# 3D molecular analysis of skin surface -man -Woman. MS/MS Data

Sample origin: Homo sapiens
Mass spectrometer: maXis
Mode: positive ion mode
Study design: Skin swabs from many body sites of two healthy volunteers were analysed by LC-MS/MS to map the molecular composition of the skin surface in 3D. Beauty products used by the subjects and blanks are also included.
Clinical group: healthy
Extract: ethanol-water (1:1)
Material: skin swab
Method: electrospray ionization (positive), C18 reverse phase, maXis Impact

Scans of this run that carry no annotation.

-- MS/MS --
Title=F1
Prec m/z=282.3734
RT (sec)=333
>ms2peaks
130.9940 : 400 | 132.0917 : 610 | 141.0949 : 599 | 159.1397 : 733 |
187.0062 : 544 | 198.2307 : 444 | 209.1892 : 511 | 215.0663 : 366 |
217.1108 : 533 | 221.2201 : 533 | 229.1865 : 455 | 229.2076 : 255 |
245.2272 : 444 | 246.7502 : 488 | 252.2660 : 655 | 253.2689 : 89 |
262.2453 : 588 | 264.2703 : 999 | 266.2951 : 289 | 267.1270 : 522 |
273.6938 : 211 | 280.2538 : 533

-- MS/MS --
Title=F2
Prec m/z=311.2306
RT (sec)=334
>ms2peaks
95.0809 : 410 | 105.0703 : 420 | 106.9469 : 370 | 118.0770 : 380 |
119.0498 : 599 | 133.0974 : 459 | 135.0419 : 360 | 141.1090 : 410 |
142.9389 : 999 | 143.0824 : 360 | 143.9835 : 370 | 161.1313 : 459 |
168.9969 : 380 | 175.1171 : 559 | 177.1240 : 370 | 179.1477 : 500 |
191.1126 : 579 | 192.1014 : 540 | 195.0803 : 530 | 199.7716 : 430 |
201.0054 : 440 | 213.1620 : 420 | 246.1596 : 520 | 270.2612 : 440 |
282.2726 : 380 | 284.2249 : 370 | 309.1253 : 400 | 309.1533 : 400

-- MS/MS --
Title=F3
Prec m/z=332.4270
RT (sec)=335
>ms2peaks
83.9871 : 380 | 151.0666 : 391 | 162.9728 : 500 | 185.1278 : 348 |
191.2061 : 348 | 214.8707 : 380 | 226.0582 : 500 | 227.0556 : 380 |
227.1215 : 423 | 253.2149 : 478 | 267.2829 : 380 | 273.1902 : 619 |
275.1605 : 391 | 280.2703 : 456 | 281.2405 : 423 | 284.2551 : 423 |
284.2869 : 358 | 291.1535 : 543 | 293.1840 : 380 | 296.1077 : 413 |
296.2971 : 999 | 297.1735 : 521 | 297.2935 : 478 | 314.3047 : 804 |
315.3071 : 825 | 330.1800 : 423 | 330.2118 : 467 | 330.3022 : 891

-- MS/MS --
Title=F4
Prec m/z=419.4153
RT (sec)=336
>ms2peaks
154.0823 : 901 | 177.0975 : 940 | 199.0944 : 744 | 201.7649 : 862 |
205.1224 : 764 | 248.9365 : 744 | 271.2369 : 548 | 279.1887 : 509 |
285.2523 : 803 | 289.1369 : 783 | 311.2910 : 999 | 319.2224 : 666 |
330.1647 : 666 | 333.1434 : 725 | 333.1979 : 548 | 337.1175 : 607 |
338.1082 : 647 | 371.1868 : 627 | 373.1372 : 783 | 374.2561 : 783 |
396.1389 : 705 | 398.1811 : 647 | 400.2126 : 764 | 401.2742 : 901 |
402.1774 : 705 | 410.2018 : 940 | 417.2303 : 882 | 417.2842 : 607

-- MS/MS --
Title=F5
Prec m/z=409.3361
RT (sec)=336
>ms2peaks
100.1127 : 737 | 139.0694 : 672 | 159.0793 : 606 | 186.7992 : 770 |
197.0389 : 770 | 223.1327 : 688 | 227.1274 : 721 | 228.9694 : 639 |
236.9657 : 983 | 242.9607 : 606 | 249.1530 : 590 | 257.0477 : 606 |
277.2172 : 655 | 291.1670 : 672 | 293.2009 : 983 | 331.2863 : 623 |
336.7009 : 803 | 338.3386 : 704 | 343.1355 : 983 | 369.3144 : 852 |
372.1610 : 721 | 373.1943 : 590 | 373.2596 : 852 | 379.0715 : 835 |
393.2805 : 704 | 395.2165 : 999 | 402.1852 : 884 | 407.2455 : 835

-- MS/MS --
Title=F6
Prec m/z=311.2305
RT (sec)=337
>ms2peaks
105.0662 : 333 | 136.1099 : 580 | 142.9372 : 204 | 142.9538 : 591 |
144.9353 : 999 | 176.9598 : 290 | 191.9359 : 290 | 193.0761 : 612 |
193.1231 : 849 | 211.0233 : 440 | 219.0175 : 236 | 230.9367 : 269 |
264.1690 : 451 | 268.1130 : 430 | 268.2726 : 408 | 269.1174 : 387 |
269.9733 : 376 | 273.2065 : 344 | 273.8878 : 494 | 290.1594 : 430 |
292.0844 : 569 | 292.1388 : 440 | 293.2074 : 408 | 295.2350 : 387 |
295.2863 : 204 | 296.2993 : 365 | 309.1216 : 376 | 309.2056 : 419

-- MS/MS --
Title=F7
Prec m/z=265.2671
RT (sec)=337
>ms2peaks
95.0886 : 534 | 106.0024 : 861 | 109.0997 : 620 | 185.1088 : 792 |
194.1309 : 413 | 195.1414 : 999 | 219.0293 : 792 | 220.0848 : 775 |
242.9017 : 585 | 263.1254 : 275 | 263.1642 : 810

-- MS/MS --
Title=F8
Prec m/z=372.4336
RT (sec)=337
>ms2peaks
105.0703 : 341 | 107.0889 : 323 | 127.1082 : 254 | 159.1194 : 180 |
176.9333 : 267 | 181.0836 : 304 | 215.0602 : 248 | 222.1649 : 316 |
223.1506 : 229 | 233.0703 : 186 | 243.9448 : 273 | 245.1335 : 248 |
254.0799 : 205 | 254.1846 : 205 | 255.2303 : 999 | 256.2516 : 205 |
259.1704 : 292 | 267.1819 : 372 | 268.2584 : 416 | 311.1244 : 546 |
314.1693 : 174 | 317.1494 : 279 | 331.1560 : 248 | 333.2122 : 254 |
338.2545 : 267 | 350.1892 : 217 | 357.2546 : 205 | 370.3131 : 199

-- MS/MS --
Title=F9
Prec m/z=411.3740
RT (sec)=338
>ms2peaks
106.8810 : 683 | 115.0372 : 799 | 121.0971 : 633 | 132.0892 : 583 |
139.0694 : 699 | 150.1142 : 966 | 169.1002 : 616 | 212.0709 : 932 |
238.1156 : 716 | 241.1836 : 716 | 243.1366 : 999 | 251.1577 : 749 |
253.1546 : 666 | 253.2274 : 882 | 253.3034 : 566 | 263.0382 : 616 |
291.0379 : 882 | 312.1269 : 699 | 320.1542 : 766 | 323.1662 : 599 |
333.1685 : 716 | 340.8062 : 566 | 366.8787 : 599 | 370.1599 : 882 |
391.8848 : 799 | 395.1458 : 666 | 397.2205 : 666 | 403.0994 : 533

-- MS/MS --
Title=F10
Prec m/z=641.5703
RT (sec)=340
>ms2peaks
95.0613 : 456 | 121.0641 : 478 | 135.1158 : 586 | 136.0843 : 489 |
156.0768 : 586 | 176.1215 : 445 | 186.1605 : 478 | 199.1615 : 543 |
213.1239 : 532 | 225.1105 : 500 | 227.1244 : 869 | 255.1624 : 586 |
324.2901 : 456 | 325.2834 : 576 | 397.2170 : 879 | 399.2334 : 456 |
415.2328 : 673 | 447.8074 : 500 | 453.2454 : 999 | 547.6980 : 673 |
559.2557 : 456 | 598.7063 : 500 | 608.3312 : 608 | 612.9827 : 456 |
617.8646 : 554 | 625.3953 : 478 | 638.0179 : 652 | 639.4209 : 467

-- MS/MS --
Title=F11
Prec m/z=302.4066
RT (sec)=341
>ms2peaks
137.0609 : 179 | 155.1360 : 202 | 158.8984 : 139 | 175.9366 : 112 |
187.1145 : 179 | 199.1614 : 166 | 240.2356 : 166 | 240.2704 : 184 |
259.2571 : 134 | 261.1534 : 211 | 266.2881 : 296 | 267.2849 : 152 |
282.2764 : 161 | 283.1351 : 193 | 283.2791 : 179 | 284.0835 : 211 |
284.2923 : 999 | 285.2973 : 179 | 286.1026 : 103 | 287.1840 : 116 |
288.6933 : 76 | 295.1833 : 157 | 298.9593 : 103 | 300.1612 : 134 |
300.2404 : 211 | 300.3190 : 237

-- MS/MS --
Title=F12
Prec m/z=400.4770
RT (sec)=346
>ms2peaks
110.1100 : 289 | 123.1155 : 252 | 135.0002 : 296 | 135.0811 : 355 |
135.1158 : 237 | 187.8285 : 252 | 191.1071 : 333 | 195.1357 : 340 |
209.0565 : 252 | 233.0763 : 266 | 235.2015 : 311 | 240.0415 : 252 |
261.2212 : 252 | 281.2468 : 999 | 282.2589 : 681 | 296.2992 : 289 |
299.1660 : 318 | 319.9406 : 378 | 347.1647 : 414 | 357.1336 : 244 |
357.1942 : 363 | 360.1298 : 229 | 362.2323 : 252 | 380.3237 : 289 |
383.3019 : 289 | 398.2786 : 259 | 398.3281 : 570 | 398.7685 : 318

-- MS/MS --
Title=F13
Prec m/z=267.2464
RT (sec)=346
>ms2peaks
82.0147 : 312 | 93.0928 : 239 | 98.9889 : 624 | 109.1017 : 520 |
121.1036 : 624 | 145.1005 : 510 | 151.1080 : 354 | 179.1421 : 260 |
184.0813 : 437 | 189.1288 : 448 | 203.1406 : 541 | 207.8269 : 406 |
220.9711 : 427 | 224.1295 : 531 | 229.1921 : 500 | 230.1299 : 520 |
249.1780 : 114 | 252.7779 : 385 | 265.1420 : 999 | 265.1755 : 312

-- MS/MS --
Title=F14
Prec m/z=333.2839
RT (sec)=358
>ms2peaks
119.9366 : 219 | 135.1222 : 161 | 137.9447 : 367 | 174.1039 : 232 |
181.0908 : 232 | 195.1376 : 239 | 199.1467 : 245 | 216.7988 : 251 |
251.0052 : 116 | 253.2136 : 999 | 254.2137 : 490 | 255.2250 : 284 |
260.1695 : 303 | 271.1732 : 297 | 273.1460 : 193 | 275.0468 : 110 |
276.0575 : 187 | 290.1580 : 206 | 294.0757 : 213 | 313.1829 : 206 |
314.1924 : 187 | 315.1736 : 239 | 328.1738 : 77 | 331.1860 : 619

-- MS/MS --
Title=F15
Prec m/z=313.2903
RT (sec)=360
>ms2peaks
86.0857 : 525 | 91.0514 : 643 | 93.0540 : 542 | 113.1134 : 897 |
166.1087 : 745 | 182.2198 : 525 | 193.0475 : 271 | 203.1114 : 999 |
209.1505 : 542 | 211.0656 : 880 | 227.0753 : 643 | 239.1073 : 660 |
241.8813 : 796 | 251.1124 : 406 | 277.2191 : 812 | 280.2954 : 355 |
291.3557 : 914 | 297.1822 : 474 | 298.3118 : 559 | 311.1876 : 660 |
311.2437 : 626

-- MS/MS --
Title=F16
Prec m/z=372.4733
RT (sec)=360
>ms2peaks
129.0894 : 472 | 198.0223 : 337 | 227.0573 : 364 | 243.2635 : 337 |
253.2200 : 999 | 254.2182 : 607 | 261.1525 : 324 | 261.1847 : 472 |
266.2188 : 337 | 268.2583 : 445 | 281.2456 : 540 | 311.1841 : 324 |
323.3042 : 675 | 329.1947 : 405 | 333.1671 : 634 | 334.3048 : 202 |
335.1602 : 513 | 335.2586 : 648 | 336.3197 : 945 | 337.3020 : 634 |
352.1712 : 364 | 353.2699 : 364 | 353.3036 : 472 | 354.3253 : 432 |
356.3508 : 688 | 357.3055 : 351 | 370.2041 : 378 | 370.3279 : 891

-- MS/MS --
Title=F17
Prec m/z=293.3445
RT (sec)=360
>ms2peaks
123.0774 : 260 | 153.0877 : 333 | 153.1320 : 186 | 160.1328 : 999 |
161.1329 : 215 | 179.1786 : 181 | 191.1088 : 248 | 195.0070 : 243 |
220.8755 : 85 | 233.1451 : 192 | 236.1290 : 226 | 237.8291 : 119 |
237.9579 : 45 | 273.1822 : 226 | 273.2133 : 243 | 274.2158 : 90 |
275.1557 : 164 | 279.1240 : 135 | 291.1587 : 243

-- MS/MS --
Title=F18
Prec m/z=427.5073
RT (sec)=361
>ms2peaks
95.0861 : 205 | 119.0817 : 201 | 131.0820 : 205 | 133.0737 : 205 |
173.1338 : 201 | 183.1396 : 192 | 191.1088 : 201 | 220.1487 : 230 |
249.1392 : 196 | 269.1715 : 192 | 293.1687 : 269 | 294.9772 : 192 |
297.1650 : 209 | 306.1570 : 201 | 307.2758 : 196 | 322.3057 : 999 |
323.1503 : 213 | 323.3164 : 222 | 363.7129 : 209 | 371.1771 : 196 |
376.4398 : 218 | 385.2270 : 248 | 385.2934 : 248 | 406.1754 : 218 |
416.2099 : 260 | 425.2887 : 205 | 425.3813 : 230 | 425.7426 : 222

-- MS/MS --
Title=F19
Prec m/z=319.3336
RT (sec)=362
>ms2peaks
125.0921 : 659 | 141.8679 : 500 | 142.8294 : 579 | 185.0590 : 500 |
188.1222 : 919 | 246.0708 : 719 | 259.1658 : 700 | 261.8474 : 779 |
273.0078 : 899 | 275.1357 : 200 | 279.1538 : 939 | 301.0845 : 579 |
301.2202 : 999 | 301.2503 : 619 | 317.1158 : 700 | 317.1646 : 739 |
317.2150 : 700

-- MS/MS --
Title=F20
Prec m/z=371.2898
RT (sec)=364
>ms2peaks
195.1264 : 864 | 231.0049 : 813 | 240.2623 : 830 | 241.1978 : 847 |
265.1548 : 491 | 268.1734 : 864 | 268.2614 : 626 | 271.0419 : 779 |
272.2488 : 576 | 273.1622 : 576 | 279.2302 : 592 | 280.2319 : 677 |
282.2842 : 609 | 289.2468 : 576 | 306.3031 : 745 | 309.0009 : 847 |
312.9800 : 525 | 318.0767 : 796 | 325.1384 : 525 | 328.1942 : 796 |
329.2057 : 592 | 335.2220 : 745 | 335.2657 : 576 | 341.7049 : 609 |
353.2627 : 592 | 354.2726 : 728 | 369.2932 : 999 | 369.3391 : 660

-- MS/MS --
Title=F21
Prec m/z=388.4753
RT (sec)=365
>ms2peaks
111.9377 : 419 | 117.0882 : 397 | 132.1034 : 999 | 145.1023 : 548 |
146.1685 : 537 | 151.0732 : 505 | 174.1013 : 462 | 214.0390 : 397 |
227.1323 : 473 | 235.1608 : 397 | 250.1956 : 430 | 273.1855 : 494 |
283.2652 : 591 | 284.2655 : 913 | 290.9550 : 548 | 292.7805 : 515 |
293.2403 : 376 | 293.2982 : 548 | 316.9175 : 408 | 325.2893 : 451 |
329.1911 : 365 | 340.6797 : 430 | 343.2997 : 483 | 349.1886 : 784 |
350.1875 : 376 | 350.6978 : 505 | 358.7022 : 494 | 370.1505 : 537

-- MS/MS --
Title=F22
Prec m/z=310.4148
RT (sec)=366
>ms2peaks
90.8617 : 835 | 131.0411 : 472 | 135.0413 : 835 | 137.9098 : 454 |
181.1231 : 690 | 185.0367 : 454 | 210.1821 : 745 | 213.9344 : 853 |
221.0680 : 944 | 247.0959 : 963 | 249.0986 : 726 | 258.2060 : 999 |
263.1986 : 581 | 265.2135 : 545 | 285.7789 : 436 | 287.1495 : 963 |
289.1457 : 527 | 291.1794 : 581 | 291.2083 : 654 | 292.2057 : 799 |
292.2975 : 545 | 293.9429 : 472 | 294.8032 : 163 | 295.6922 : 527 |
308.3302 : 926

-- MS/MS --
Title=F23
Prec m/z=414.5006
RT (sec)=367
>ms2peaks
109.0983 : 438 | 125.0923 : 400 | 135.0737 : 352 | 161.1306 : 352 |
185.0999 : 343 | 214.0480 : 266 | 244.1304 : 457 | 249.1206 : 371 |
252.1005 : 285 | 252.2711 : 352 | 263.9868 : 457 | 265.1876 : 238 |
276.9411 : 457 | 294.9297 : 362 | 295.2613 : 343 | 296.2673 : 999 |
326.0005 : 238 | 337.1963 : 333 | 341.1907 : 257 | 357.1403 : 343 |
371.1577 : 866 | 372.1718 : 371 | 377.2707 : 343 | 378.4311 : 533 |
380.1012 : 495 | 395.3138 : 428 | 397.2347 : 352 | 412.3346 : 400

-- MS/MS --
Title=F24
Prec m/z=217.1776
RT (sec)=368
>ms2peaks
129.0489 : 753 | 135.0044 : 565 | 148.9920 : 377 | 155.0440 : 565 |
155.0663 : 810 | 162.0285 : 999 | 195.0518 : 547 | 214.9807 : 772 |
215.1353 : 528

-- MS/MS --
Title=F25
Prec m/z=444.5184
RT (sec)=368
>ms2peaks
144.1000 : 588 | 155.9025 : 558 | 189.0379 : 647 | 195.1157 : 690 |
207.1041 : 661 | 217.1509 : 764 | 223.0666 : 588 | 224.0603 : 573 |
251.2010 : 720 | 255.1586 : 661 | 257.0596 : 896 | 285.1840 : 661 |
302.1426 : 558 | 307.1192 : 573 | 307.2029 : 705 | 329.1916 : 558 |
341.1983 : 999 | 361.8980 : 808 | 365.1454 : 705 | 367.2892 : 647 |
369.2519 : 793 | 383.1917 : 529 | 393.2279 : 617 | 404.3215 : 573 |
412.2944 : 617 | 416.3852 : 543 | 437.2500 : 647 | 442.2780 : 617

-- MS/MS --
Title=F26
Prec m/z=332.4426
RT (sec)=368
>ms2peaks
119.0846 : 803 | 150.1357 : 688 | 151.0587 : 999 | 162.8858 : 672 |
174.0726 : 147 | 201.0553 : 557 | 201.0751 : 180 | 253.2234 : 917 |
254.2255 : 459 | 261.0918 : 950 | 261.2108 : 557 | 271.1703 : 819 |
284.1499 : 131 | 300.0985 : 737 | 311.0757 : 377 | 311.3004 : 131 |
312.3228 : 541 | 313.2730 : 737 | 313.3540 : 901 | 314.2775 : 623 |
324.1531 : 590 | 324.7804 : 328 | 330.2213 : 819 | 330.2900 : 475 |
330.3261 : 459

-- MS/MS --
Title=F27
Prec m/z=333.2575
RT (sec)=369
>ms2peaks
119.0841 : 999 | 131.1096 : 740 | 175.1060 : 740 | 182.0778 : 859 |
240.2722 : 540 | 259.0735 : 879 | 261.2463 : 659 | 289.6842 : 460 |
289.7079 : 439 | 293.2170 : 620 | 294.1821 : 599 | 313.2731 : 599 |
317.2122 : 500 | 331.1043 : 640 | 331.1963 : 520

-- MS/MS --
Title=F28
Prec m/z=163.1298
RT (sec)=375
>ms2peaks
84.0672 : 254 | 105.0333 : 999 | 107.0415 : 297 | 116.0617 : 188 |
141.9989 : 278 | 143.0727 : 103 | 146.0825 : 200 | 161.1052 : 321

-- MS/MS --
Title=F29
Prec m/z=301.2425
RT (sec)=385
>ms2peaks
125.1306 : 482 | 163.1479 : 564 | 171.0021 : 823 | 172.1098 : 458 |
177.0550 : 388 | 179.9286 : 423 | 205.1136 : 564 | 231.0605 : 118 |
245.0756 : 999 | 261.1761 : 435 | 266.0187 : 353 | 283.1722 : 435 |
299.0490 : 247 | 299.1384 : 447

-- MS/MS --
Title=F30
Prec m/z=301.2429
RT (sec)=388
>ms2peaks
136.9468 : 687 | 140.1013 : 622 | 160.0166 : 229 | 187.0765 : 802 |
190.9995 : 606 | 209.8050 : 131 | 228.1659 : 786 | 240.9918 : 655 |
245.0771 : 409 | 251.0408 : 590 | 258.2468 : 704 | 260.1512 : 999 |
281.0531 : 639 | 282.2720 : 426 | 283.2725 : 639 | 285.1711 : 426 |
286.1834 : 491 | 298.8871 : 655

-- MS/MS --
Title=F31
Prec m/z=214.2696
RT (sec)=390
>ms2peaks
114.0936 : 830 | 115.1118 : 762 | 128.9904 : 779 | 142.1198 : 643 |
143.1273 : 576 | 161.1385 : 626 | 168.1337 : 626 | 171.9660 : 880 |
180.0085 : 576 | 195.1716 : 457 | 198.1069 : 779 | 204.1456 : 999 |
206.7839 : 576 | 212.1546 : 389

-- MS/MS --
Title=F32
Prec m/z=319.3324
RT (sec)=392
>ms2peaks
119.0886 : 571 | 131.0915 : 517 | 153.0636 : 375 | 201.0388 : 714 |
224.1024 : 660 | 233.0548 : 731 | 239.0927 : 125 | 258.1971 : 892 |
258.2930 : 250 | 265.0846 : 606 | 283.9761 : 571 | 288.7541 : 802 |
296.1036 : 999 | 303.1989 : 446 | 303.9270 : 856 | 305.3578 : 107 |
317.0780 : 107 | 317.1662 : 553 | 317.2117 : 731

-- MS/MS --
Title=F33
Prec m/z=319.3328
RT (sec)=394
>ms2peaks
131.0436 : 999 | 132.9846 : 637 | 160.1171 : 722 | 177.8207 : 702 |
203.0694 : 510 | 211.1471 : 892 | 227.0639 : 807 | 275.9359 : 722 |
311.1919 : 722 | 317.1168 : 872 | 317.2005 : 957

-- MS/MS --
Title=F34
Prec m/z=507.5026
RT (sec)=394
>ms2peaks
111.0346 : 561 | 116.0701 : 584 | 125.0591 : 505 | 127.0317 : 584 |
143.1034 : 483 | 179.0540 : 505 | 196.9546 : 494 | 223.9742 : 528 |
227.1258 : 561 | 243.1214 : 471 | 245.1236 : 483 | 248.1014 : 505 |
255.2320 : 550 | 277.1172 : 550 | 281.1730 : 696 | 358.0967 : 550 |
361.1645 : 550 | 361.2741 : 528 | 363.1525 : 539 | 381.1850 : 483 |
421.2100 : 999 | 422.2366 : 516 | 436.2110 : 629 | 437.1923 : 629 |
454.6541 : 516 | 466.9294 : 561 | 469.8060 : 539 | 504.9354 : 494

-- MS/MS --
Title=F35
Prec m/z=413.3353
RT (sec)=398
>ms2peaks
133.0808 : 450 | 142.9342 : 746 | 144.9347 : 507 | 154.0940 : 507 |
177.1312 : 675 | 185.1189 : 661 | 195.1239 : 858 | 197.1917 : 493 |
205.1158 : 605 | 227.1205 : 535 | 228.7728 : 760 | 247.9976 : 577 |
255.1203 : 591 | 271.2553 : 619 | 277.1333 : 633 | 279.2540 : 422 |
283.2650 : 464 | 311.2862 : 577 | 316.9887 : 648 | 323.2079 : 577 |
336.3237 : 605 | 353.2815 : 549 | 371.1743 : 563 | 373.1659 : 464 |
384.9302 : 549 | 397.3149 : 605 | 411.2969 : 535 | 411.3622 : 999

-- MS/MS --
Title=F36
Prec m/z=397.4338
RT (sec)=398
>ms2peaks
111.0806 : 265 | 116.9613 : 260 | 130.0181 : 287 | 157.0523 : 188 |
215.0185 : 254 | 217.9167 : 276 | 228.0631 : 221 | 267.2752 : 204 |
271.1477 : 999 | 271.7471 : 155 | 272.1508 : 254 | 283.2516 : 232 |
293.2474 : 193 | 296.2776 : 199 | 303.1290 : 287 | 309.2781 : 276 |
309.3198 : 160 | 310.1603 : 171 | 315.1846 : 166 | 346.2187 : 144 |
350.3443 : 127 | 355.1310 : 243 | 355.2064 : 221 | 374.7012 : 298 |
377.3017 : 144 | 380.3263 : 254 | 386.2083 : 243 | 395.2750 : 298

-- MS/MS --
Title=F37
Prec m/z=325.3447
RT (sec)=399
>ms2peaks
109.1014 : 405 | 132.8697 : 207 | 134.9559 : 377 | 135.1200 : 424 |
146.9684 : 321 | 153.0190 : 358 | 202.7630 : 405 | 229.2246 : 264 |
230.0538 : 151 | 234.1918 : 490 | 253.0398 : 57 | 255.1903 : 443 |
263.1955 : 255 | 265.2947 : 424 | 267.2591 : 349 | 285.2830 : 443 |
285.9506 : 189 | 286.2804 : 999 | 298.1129 : 330 | 307.1715 : 368 |
322.6860 : 368 | 323.2546 : 273

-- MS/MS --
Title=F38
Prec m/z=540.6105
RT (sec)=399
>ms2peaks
97.1051 : 637 | 124.1195 : 695 | 145.1025 : 637 | 155.0961 : 594 |
161.1332 : 652 | 179.0670 : 695 | 181.1232 : 594 | 187.1468 : 825 |
227.1236 : 608 | 251.0623 : 680 | 275.1431 : 594 | 283.2593 : 623 |
284.2673 : 623 | 309.1765 : 594 | 325.2754 : 608 | 331.2091 : 825 |
333.9961 : 753 | 340.3241 : 999 | 353.1582 : 652 | 371.2352 : 825 |
433.2317 : 695 | 435.2260 : 724 | 447.3306 : 608 | 489.3917 : 811 |
537.3503 : 666 | 537.4076 : 623 | 537.5137 : 637 | 538.2982 : 753

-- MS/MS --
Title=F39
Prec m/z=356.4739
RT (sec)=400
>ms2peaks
111.1121 : 367 | 169.0764 : 265 | 175.0295 : 226 | 187.0597 : 336 |
191.0227 : 336 | 191.1861 : 492 | 227.9460 : 226 | 229.0107 : 180 |
231.0508 : 390 | 243.1149 : 289 | 251.2704 : 219 | 267.2688 : 242 |
268.1022 : 273 | 295.2819 : 343 | 296.2708 : 180 | 311.2301 : 343 |
312.2806 : 281 | 313.1779 : 351 | 313.2941 : 164 | 320.9904 : 328 |
332.3109 : 258 | 338.3383 : 999 | 339.1468 : 242 | 339.3450 : 343 |
340.2837 : 297 | 341.3673 : 195 | 354.2434 : 304 | 354.3483 : 336

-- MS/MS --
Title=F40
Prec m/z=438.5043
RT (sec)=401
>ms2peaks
95.0863 : 606 | 133.1039 : 835 | 155.1383 : 540 | 175.1455 : 720 |
188.1063 : 786 | 229.0199 : 672 | 239.1786 : 557 | 267.1292 : 606 |
296.7713 : 606 | 303.1847 : 540 | 309.2825 : 590 | 315.1812 : 884 |
319.2320 : 851 | 321.1546 : 639 | 327.1408 : 606 | 347.9317 : 573 |
349.1761 : 737 | 350.7022 : 999 | 356.3327 : 720 | 359.3024 : 704 |
373.1855 : 590 | 393.1610 : 672 | 399.1887 : 508 | 402.2559 : 737 |
411.2328 : 786 | 419.2243 : 508 | 434.7615 : 606 | 436.2772 : 900

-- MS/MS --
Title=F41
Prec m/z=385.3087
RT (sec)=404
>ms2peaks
95.0534 : 371 | 107.0680 : 353 | 117.9837 : 362 | 143.0082 : 267 |
182.8304 : 345 | 193.0534 : 293 | 209.0589 : 327 | 217.1070 : 379 |
225.0922 : 414 | 227.0638 : 388 | 236.8394 : 405 | 256.0399 : 302 |
285.1808 : 258 | 293.2784 : 371 | 297.2891 : 474 | 313.2802 : 284 |
323.6807 : 482 | 324.3397 : 448 | 341.1985 : 310 | 342.2243 : 431 |
343.2148 : 999 | 344.2043 : 302 | 347.2083 : 310 | 359.2229 : 319 |
360.2369 : 379 | 363.0082 : 267 | 369.1184 : 327 | 383.2309 : 362

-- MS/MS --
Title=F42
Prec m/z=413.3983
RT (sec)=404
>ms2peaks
121.0639 : 277 | 145.0067 : 173 | 151.0939 : 751 | 167.9890 : 202 |
176.9831 : 214 | 197.1165 : 231 | 215.1355 : 173 | 253.1919 : 225 |
268.0601 : 179 | 279.2410 : 266 | 281.1995 : 260 | 283.2607 : 410 |
297.0970 : 277 | 333.2549 : 167 | 333.2997 : 999 | 333.3293 : 214 |
334.3055 : 156 | 359.3213 : 185 | 374.8441 : 185 | 375.7152 : 243 |
379.2448 : 219 | 388.2879 : 219 | 397.2195 : 214 | 397.2909 : 300 |
397.3305 : 283 | 410.7326 : 179 | 411.2570 : 294 | 411.3458 : 202

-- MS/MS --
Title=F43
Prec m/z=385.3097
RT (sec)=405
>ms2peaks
86.1191 : 481 | 98.9709 : 666 | 151.9429 : 629 | 169.1256 : 685 |
173.1237 : 888 | 189.1639 : 574 | 227.0638 : 740 | 252.3188 : 574 |
269.9725 : 629 | 297.2753 : 906 | 298.1611 : 685 | 305.9488 : 759 |
326.2812 : 999 | 341.2021 : 592 | 341.2278 : 518 | 342.2184 : 814 |
343.2146 : 777 | 346.1672 : 574 | 347.1526 : 870 | 354.1050 : 722 |
365.2331 : 518 | 370.8866 : 592 | 375.9890 : 703 | 381.0332 : 555 |
383.0244 : 648 | 383.1841 : 426 | 383.2464 : 500 | 383.3259 : 740

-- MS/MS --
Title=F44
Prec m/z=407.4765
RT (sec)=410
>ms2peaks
107.0226 : 344 | 107.0452 : 522 | 111.1162 : 644 | 117.0645 : 588 |
133.0807 : 433 | 134.0857 : 621 | 147.0166 : 566 | 153.9828 : 411 |
177.1084 : 999 | 181.1578 : 522 | 213.2190 : 488 | 216.0993 : 588 |
221.1330 : 444 | 223.0605 : 355 | 236.1689 : 500 | 239.1499 : 755 |
271.1667 : 511 | 276.1635 : 433 | 282.2444 : 533 | 298.2432 : 444 |
301.2783 : 621 | 334.6689 : 477 | 336.7981 : 378 | 363.3034 : 400 |
391.2887 : 555 | 405.0256 : 466 | 405.1818 : 355 | 405.2139 : 422

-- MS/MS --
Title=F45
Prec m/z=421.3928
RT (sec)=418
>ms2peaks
132.1664 : 325 | 190.1090 : 386 | 193.1223 : 250 | 233.0724 : 446 |
243.0899 : 310 | 249.1394 : 318 | 255.2290 : 999 | 256.2306 : 356 |
281.1457 : 340 | 287.2034 : 325 | 328.1921 : 288 | 340.1367 : 295 |
341.1980 : 356 | 357.2192 : 446 | 360.8802 : 318 | 361.9810 : 303 |
363.2845 : 250 | 375.6954 : 333 | 383.2538 : 310 | 392.7542 : 378 |
393.6657 : 545 | 403.2497 : 250 | 406.1798 : 386 | 412.2497 : 310 |
418.7390 : 310 | 419.1259 : 325 | 419.2419 : 318 | 419.2691 : 469

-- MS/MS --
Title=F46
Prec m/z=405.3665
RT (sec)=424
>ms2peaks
104.9535 : 97 | 139.0054 : 97 | 144.0185 : 85 | 215.1758 : 107 |
248.1227 : 114 | 275.0698 : 99 | 277.3218 : 102 | 313.2760 : 99 |
318.1727 : 94 | 320.3806 : 50 | 325.0740 : 42 | 325.1242 : 75 |
325.2700 : 999 | 325.9966 : 62 | 326.2777 : 286 | 327.2744 : 134 |
347.1853 : 94 | 362.1890 : 137 | 369.2131 : 75 | 378.3334 : 89 |
389.2444 : 67 | 396.2713 : 114 | 402.3787 : 75 | 402.7620 : 164 |
403.0895 : 92 | 403.1614 : 94 | 403.2094 : 112 | 403.2836 : 97

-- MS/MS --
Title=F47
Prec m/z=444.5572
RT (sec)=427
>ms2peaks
119.0862 : 380 | 125.0568 : 565 | 155.1010 : 456 | 175.9838 : 478 |
212.0644 : 467 | 242.2098 : 380 | 251.1789 : 489 | 253.1664 : 423 |
275.1561 : 434 | 288.9192 : 423 | 303.7044 : 391 | 310.3497 : 500 |
311.2907 : 999 | 312.2928 : 847 | 312.3685 : 445 | 313.2976 : 456 |
350.1433 : 521 | 354.2097 : 467 | 356.1935 : 500 | 359.0231 : 434 |
374.2200 : 510 | 381.2855 : 434 | 385.2003 : 576 | 387.2454 : 521 |
408.9679 : 467 | 424.3198 : 467 | 442.2820 : 695 | 442.7594 : 456

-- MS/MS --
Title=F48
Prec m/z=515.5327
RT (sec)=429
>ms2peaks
103.9938 : 624 | 117.0906 : 599 | 135.0023 : 475 | 225.1132 : 475 |
229.2158 : 549 | 241.9408 : 549 | 267.1549 : 500 | 268.2655 : 587 |
269.0837 : 512 | 271.1706 : 487 | 271.2132 : 612 | 282.1648 : 849 |
286.1798 : 637 | 317.1983 : 512 | 362.6862 : 574 | 374.7942 : 574 |
377.2482 : 587 | 382.2735 : 587 | 383.1844 : 462 | 399.3203 : 462 |
436.3813 : 524 | 456.5568 : 512 | 458.3400 : 487 | 477.4577 : 462 |
481.1736 : 512 | 481.3482 : 599 | 499.0531 : 524 | 513.3786 : 999

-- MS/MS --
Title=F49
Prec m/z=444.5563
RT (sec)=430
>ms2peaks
107.0845 : 509 | 121.1012 : 520 | 151.0931 : 448 | 161.1308 : 500 |
180.0885 : 428 | 217.0778 : 428 | 231.9199 : 448 | 253.1920 : 418 |
255.2383 : 560 | 289.0752 : 469 | 311.2516 : 397 | 311.2956 : 999 |
327.9080 : 591 | 347.3049 : 774 | 349.1627 : 397 | 354.2289 : 418 |
372.2139 : 489 | 383.8273 : 469 | 385.1968 : 397 | 401.9090 : 448 |
402.1444 : 489 | 408.3449 : 540 | 414.2082 : 509 | 415.0955 : 408 |
426.7502 : 408 | 433.0210 : 469 | 441.6511 : 550 | 442.0819 : 428

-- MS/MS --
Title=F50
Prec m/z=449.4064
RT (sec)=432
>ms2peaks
108.0960 : 71 | 125.9822 : 52 | 140.9646 : 66 | 165.0672 : 58 |
175.1537 : 68 | 189.1232 : 71 | 192.0404 : 78 | 233.8696 : 61 |
283.0749 : 61 | 283.1285 : 49 | 291.7407 : 66 | 305.6675 : 66 |
309.3241 : 53 | 314.3029 : 59 | 318.3798 : 68 | 330.2220 : 63 |
361.2404 : 63 | 365.3250 : 56 | 369.0654 : 66 | 369.1113 : 56 |
369.2966 : 999 | 369.3521 : 75 | 370.3028 : 147 | 389.2183 : 59 |
410.1567 : 78 | 414.2572 : 56 | 433.3521 : 53 | 447.2763 : 62

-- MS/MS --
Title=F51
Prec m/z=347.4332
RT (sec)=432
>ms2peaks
95.0031 : 657 | 133.0857 : 799 | 151.0590 : 485 | 151.0967 : 999 |
152.0953 : 442 | 155.0989 : 614 | 167.0827 : 485 | 183.8734 : 828 |
194.9994 : 828 | 245.1830 : 628 | 251.1669 : 542 | 278.0490 : 728 |
305.6675 : 614 | 307.2733 : 599 | 328.3769 : 500 | 333.3026 : 428 |
345.0765 : 485 | 345.1615 : 757 | 345.2392 : 271
